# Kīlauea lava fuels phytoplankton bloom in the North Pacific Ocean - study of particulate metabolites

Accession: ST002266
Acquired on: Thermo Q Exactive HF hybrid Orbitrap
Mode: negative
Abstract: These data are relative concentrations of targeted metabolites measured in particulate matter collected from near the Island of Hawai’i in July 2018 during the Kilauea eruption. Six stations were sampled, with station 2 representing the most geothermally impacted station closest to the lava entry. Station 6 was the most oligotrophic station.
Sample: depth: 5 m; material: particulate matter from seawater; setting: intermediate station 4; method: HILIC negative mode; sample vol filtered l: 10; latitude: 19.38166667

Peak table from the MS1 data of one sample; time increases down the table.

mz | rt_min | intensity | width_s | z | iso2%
346.8792 | 10.93 | 8.3e4 | 6 | - | -
403.0769 | 10.93 | 8.0e4 | 6 | - | -
676.3377 | 10.93 | 7.2e4 | 6 | - | -
188.0671 | 10.93 | 6.3e4 | 5 | - | -
132.8567 | 10.93 | 6.3e4 | 11 | - | -
596.4958 | 10.93 | 6.1e4 | 13 | - | -
130.9990 | 10.93 | 6.1e4 | 7 | - | -
570.9914 | 10.93 | 6.0e4 | 7 | - | -
491.4880 | 10.93 | 5.9e4 | 6 | - | -
128.7549 | 10.93 | 5.0e4 | 14 | - | -
384.4831 | 10.93 | 4.7e4 | 10 | - | -
302.9810 | 10.93 | 4.5e4 | 8 | - | -
197.9727 | 10.94 | 3.5e5 | 11 | - | -
838.0066 | 10.94 | 2.8e5 | 7 | 1 | 53
694.6671 | 10.94 | 2.8e5 | 7 | - | -
258.7642 | 10.94 | 2.4e5 | 7 | - | -
695.3333 | 10.94 | 2.4e5 | 8 | - | -
254.7702 | 10.94 | 2.1e5 | 7 | - | -
515.9928 | 10.94 | 1.9e5 | 8 | - | -
130.9161 | 10.94 | 1.8e5 | 8 | - | -
82.9529 | 10.94 | 1.7e5 | 4 | - | -
696.6649 | 10.94 | 1.7e5 | 7 | - | -
130.8604 | 10.94 | 1.6e5 | 11 | - | -
553.3265 | 10.94 | 1.5e5 | 4 | - | -
331.4802 | 10.94 | 1.4e5 | 7 | - | -
552.6607 | 10.94 | 1.4e5 | 7 | - | -
692.6714 | 10.94 | 1.3e5 | 6 | - | -
108.9187 | 10.94 | 1.3e5 | 10 | - | -
91.9656 | 10.94 | 1.2e5 | 10 | - | -
355.9846 | 10.94 | 1.2e5 | 10 | - | -
640.9993 | 10.94 | 1.2e5 | 6 | - | -
840.6691 | 10.94 | 1.1e5 | 7 | - | -
445.9882 | 10.94 | 1.0e5 | 6 | - | -
641.6645 | 10.94 | 9.4e4 | 7 | - | -
513.9968 | 10.94 | 7.7e4 | 4 | - | -
678.9965 | 10.94 | 7.5e4 | 8 | - | -
381.4878 | 10.94 | 6.5e4 | 11 | - | -
150.8598 | 10.96 | 2.2e5 | 23 | - | -
328.4847 | 10.96 | 2.0e5 | 9 | - | -
462.9901 | 10.96 | 2.0e5 | 10 | 1 | 78
783.0071 | 10.96 | 1.7e5 | 8 | - | -
837.0081 | 10.96 | 1.7e5 | 7 | 3 | -
354.9862 | 10.96 | 1.5e5 | 11 | - | -
785.0035 | 10.96 | 1.3e5 | 10 | 1 | -
260.7610 | 10.96 | 1.1e5 | 10 | - | -
93.9219 | 10.96 | 1.1e5 | 10 | - | -
339.0188 | 10.96 | 1.0e5 | 6 | - | -
490.4898 | 10.96 | 9.7e4 | 9 | - | -
409.9866 | 10.96 | 9.0e4 | 13 | - | -
95.9190 | 10.96 | 8.9e4 | 6 | - | -
152.8557 | 10.96 | 7.1e4 | 17 | - | -
133.2806 | 10.96 | 6.7e4 | 11 | - | -
835.0122 | 10.96 | 5.8e4 | 14 | 3 | -
118.0498 | 10.96 | 4.2e4 | 8 | - | -
130.5036 | 10.98 | 2.1e5 | 5 | - | -
131.2744 | 10.98 | 1.9e5 | 9 | - | -
128.5154 | 10.98 | 1.8e5 | 8 | - | -
129.2685 | 10.98 | 1.7e5 | 9 | - | -
174.0765 | 10.98 | 1.7e5 | 6 | - | -
625.9929 | 10.98 | 9.9e4 | 6 | - | -
132.4918 | 10.98 | 7.7e4 | 9 | - | -
427.6551 | 10.98 | 7.5e4 | 6 | - | -
204.8250 | 10.98 | 6.8e4 | 11 | - | -
130.7779 | 10.98 | 5.7e4 | 10 | - | -
99.9246 | 10.99 | 1.1e5 | 3 | - | -
165.0397 | 10.99 | 8.7e4 | 7 | - | -
217.0294 | 10.99 | 6.4e4 | 5 | - | -
186.8821 | 11.01 | 3.1e5 | 4 | - | -
190.8764 | 11.01 | 2.0e5 | 4 | - | -
321.7331 | 11.01 | 2.0e5 | 4 | - | -
316.7379 | 11.01 | 1.4e5 | 7 | - | -
159.9046 | 11.01 | 1.1e5 | 10 | - | -
257.9393 | 11.01 | 8.1e4 | 13 | - | -
94.9300 | 11.01 | 5.5e4 | 14 | - | -
170.9131 | 11.02 | 3.4e5 | 5 | - | -
138.9200 | 11.02 | 3.2e5 | 11 | - | -
140.9179 | 11.02 | 2.3e5 | 27 | - | -
176.8360 | 11.02 | 2.3e5 | 3 | - | -
166.8347 | 11.02 | 1.9e5 | 3 | - | -
184.8935 | 11.02 | 1.7e5 | 4 | - | -
172.9103 | 11.02 | 1.4e5 | 5 | - | -
186.8906 | 11.02 | 1.0e5 | 6 | - | -
171.9139 | 11.02 | 8.8e4 | 6 | - | -
168.8314 | 11.02 | 7.1e4 | 12 | - | -
129.0182 | 11.02 | 5.9e4 | 24 | - | -
197.8075 | 11.04 | 3.4e5 | 4 | - | -
136.8907 | 11.04 | 3.2e5 | 6 | - | -
195.8104 | 11.04 | 3.1e5 | 3 | - | -
171.8307 | 11.04 | 2.9e5 | 5 | - | -
170.8326 | 11.04 | 2.9e5 | 7 | - | -
160.8412 | 11.04 | 2.6e5 | 3 | - | -
199.8046 | 11.04 | 2.1e5 | 3 | - | -
168.8355 | 11.04 | 2.1e5 | 7 | - | -
172.8296 | 11.04 | 1.6e5 | 8 | - | -
135.8938 | 11.04 | 1.2e5 | 5 | - | -
138.8591 | 11.04 | 9.3e4 | 13 | - | -
95.9566 | 11.04 | 8.6e4 | 24 | - | -
173.8281 | 11.04 | 7.8e4 | 4 | - | -
112.9845 | 11.04 | 7.8e4 | 22 | - | -
122.9510 | 11.05 | 1.4e5 | 25 | - | -
